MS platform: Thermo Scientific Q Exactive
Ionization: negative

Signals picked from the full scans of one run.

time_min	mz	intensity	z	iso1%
7.39	834.011	8.2e4	-	-
7.39	873.340	8.1e4	-	-
7.39	927.009	7.9e4	-	-
7.39	447.984	7.9e4	-	-
7.39	766.669	7.7e4	-	-
7.39	841.999	7.4e4	-	-
7.39	328.983	7.4e4	-	-
7.39	927.674	7.2e4	-	-
7.39	587.328	7.1e4	-	-
7.39	623.329	6.1e4	-	-
7.39	89.997	6.0e4	-	-
7.39	821.002	5.6e4	-	-
7.39	781.675	5.4e4	-	-
7.39	495.662	4.7e4	-	-
7.39	112.914	3.9e4	-	-
7.41	694.667	3.9e5	1	19
7.41	694.001	3.7e5	-	-
7.41	491.488	3.4e5	-	-
7.41	695.998	3.2e5	-	-
7.41	427.654	2.8e5	-	-
7.41	275.481	2.6e5	-	-
7.41	276.479	2.6e5	-	-
7.41	434.490	2.4e5	-	-
7.41	426.323	2.0e5	-	-
7.41	326.487	2.0e5	-	-
7.41	836.674	1.9e5	3	106
7.41	446.653	1.9e5	-	-
7.41	481.988	1.6e5	-	-
7.41	624.994	1.5e5	-	-
7.41	658.665	1.3e5	-	-
7.41	944.011	1.3e5	1	64
7.41	766.004	1.2e5	-	-
7.41	141.029	1.2e5	-	-
7.41	70.965	1.2e5	-	-
7.41	143.027	1.2e5	-	-
7.41	640.998	1.2e5	-	-
7.41	425.657	1.2e5	-	-
7.41	625.993	1.1e5	-	-
7.41	482.654	1.1e5	-	-
7.41	835.342	1.1e5	-	-
7.41	514.661	1.1e5	3	138
7.41	588.660	1.0e5	-	-
7.41	730.667	9.9e4	3	70
7.41	196.973	9.8e4	-	-
7.41	87.999	9.3e4	-	-
7.41	677.665	9.2e4	-	-
7.41	587.994	9.2e4	-	-
7.41	72.962	9.0e4	-	-
7.41	196.063	8.8e4	-	-
7.41	599.491	8.4e4	-	-
7.41	871.343	8.3e4	-	-
7.41	874.006	8.2e4	-	-
7.41	838.505	8.1e4	-	-
7.41	479.325	8.1e4	-	-
7.41	502.319	8.1e4	-	-
7.41	164.035	8.0e4	-	-
7.41	764.672	7.5e4	-	-
7.41	874.672	7.1e4	-	-
7.41	194.065	7.1e4	-	-
7.41	729.336	7.1e4	-	-
7.41	483.319	7.1e4	-	-
7.41	657.334	6.9e4	-	-
7.41	231.953	6.8e4	-	-
7.41	800.007	6.6e4	-	-
7.41	691.339	6.1e4	-	-
7.41	925.010	5.8e4	-	-
7.41	728.005	5.7e4	-	-
7.41	980.676	5.7e4	-	-
7.41	918.508	5.1e4	-	-
7.41	624.662	5.0e4	-	-
7.41	764.005	4.8e4	-	-
7.41	331.978	4.8e4	-	-
7.41	929.005	4.8e4	-	-
7.41	756.504	4.7e4	-	-
7.44	488.492	3.3e5	-	-
7.44	693.335	2.8e5	-	-
7.44	426.988	2.7e5	-	-
7.44	198.954	2.6e5	-	-
7.44	438.485	2.4e5	-	-
7.44	444.656	2.3e5	-	-
7.44	785.002	1.9e5	-	-
7.44	551.993	1.8e5	-	-
7.44	501.653	1.6e5	-	-
7.44	839.337	1.5e5	-	-
7.44	697.995	1.4e5	-	-
7.44	642.995	1.1e5	-	-
7.44	412.982	1.1e5	-	-
7.44	143.028	1.1e5	-	-
7.44	386.480	1.1e5	-	-
7.44	659.996	1.0e5	-	-
7.44	461.658	9.4e4	-	-
7.44	804.001	9.0e4	-	-
7.44	424.991	8.6e4	-	-
7.44	87.999	8.4e4	-	-
7.44	486.495	8.3e4	-	-
7.44	72.963	8.2e4	-	-
7.44	196.064	8.1e4	-	-
7.44	430.316	6.7e4	-	-
7.44	129.940	6.6e4	-	-
7.44	696.331	6.4e4	-	-
7.44	194.066	6.4e4	-	-
7.44	703.499	5.3e4	-	-
7.44	942.680	5.3e4	-	-
7.44	835.508	5.0e4	-	-
7.44	819.671	5.0e4	-	-
7.44	159.085	4.6e4	-	-
7.44	840.500	4.0e4	-	-
7.44	146.032	3.7e4	-	-
7.46	490.489	4.0e5	-	-
7.46	146.967	3.2e5	-	-
7.46	409.320	1.5e5	-	-
7.46	443.324	1.1e5	-	-
7.46	661.993	4.5e4	-	-
7.46	229.956	4.3e4	-	-
7.49	384.483	4.3e5	-	-
7.49	110.917	3.6e5	-	-
7.49	252.973	3.5e5	-	-
7.49	352.989	2.7e5	-	-
7.49	428.319	2.2e5	-	-
7.49	304.978	1.4e5	-	-
7.49	463.655	1.3e5	-	-
7.49	447.318	1.2e5	-	-
7.49	518.655	1.2e5	-	-
7.49	640.332	1.1e5	-	-
7.49	410.651	1.1e5	-	-
7.49	276.931	1.0e5	-	-
7.49	785.668	1.0e5	-	-
7.49	499.323	7.5e4	-	-
7.49	606.327	7.4e4	-	-
7.49	519.320	7.0e4	-	-
7.49	586.663	6.7e4	-	-
7.49	604.996	6.6e4	-	-
7.49	494.483	6.3e4	-	-
7.49	546.487	5.7e4	-	-
7.49	112.999	4.8e4	-	-
7.49	841.333	4.7e4	-	-
7.49	348.997	4.0e4	-	-
7.51	499.656	4.2e5	-	-
7.51	437.486	3.5e5	-	-
7.51	492.486	2.3e5	-	-
7.51	466.983	2.3e5	1	21
7.51	516.658	2.1e5	-	-
7.51	274.482	1.6e5	-	-
7.51	553.991	1.5e5	-	-
7.51	730.002	1.3e5	-	-
7.51	946.008	1.1e5	-	-
7.51	660.662	1.1e5	-	-
7.51	658.000	1.0e5	-	-
7.51	659.331	9.9e4	-	-
7.51	731.333	8.5e4	-	-
7.51	643.660	8.3e4	-	-
7.51	391.653	7.9e4	-	-
7.51	768.000	7.7e4	-	-
7.51	183.999	7.3e4	-	-
7.51	639.666	7.2e4	-	-
7.51	358.480	5.9e4	-	-
7.51	943.344	5.7e4	-	-
7.51	198.970	5.1e4	-	-
7.51	763.340	4.2e4	-	-
7.53	513.995	2.0e5	-	-
7.53	329.092	1.9e5	-	-
7.53	553.324	1.7e5	-	-
7.53	570.992	1.5e5	-	-
7.53	158.082	1.3e5	-	-
7.53	641.664	1.2e5	-	-
7.53	642.329	1.2e5	-	-
7.53	360.977	1.0e5	-	-
7.53	567.997	8.1e4	-	-
7.53	222.077	7.9e4	-	-
7.53	143.970	7.9e4	-	-
7.53	841.001	7.7e4	-	-
7.53	698.661	7.0e4	-	-
7.53	197.958	6.8e4	-	-
7.53	600.489	6.2e4	-	-
7.53	235.005	5.4e4	-	-
7.53	870.676	5.4e4	-	-
7.53	838.338	5.2e4	-	-
7.53	639.001	4.9e4	-	-
7.53	497.991	3.8e4	-	-
7.56	232.924	6.2e4	-	-
7.58	182.002	6.8e4	-	-
7.58	314.905	6.3e4	-	-
7.58	237.002	6.1e4	-	-
7.58	144.066	5.1e4	-	-
7.58	198.934	4.3e4	-	-
7.61	312.908	1.5e5	-	-
7.61	132.954	8.2e4	-	-
7.61	200.931	6.1e4	-	-
7.63	144.869	1.8e5	-	-
7.63	128.892	1.6e5	-	-
7.63	130.889	1.5e5	-	-
7.63	252.941	9.8e4	-	-
7.63	286.912	7.6e4	-	-
7.63	160.867	7.3e4	-	-
7.63	132.886	5.2e4	-	-
7.63	174.964	5.1e4	-	-
7.65	96.970	2.9e5	-	-
7.65	116.972	2.3e5	-	-
7.65	130.957	2.0e5	-	-
7.65	96.922	1.9e5	-	-
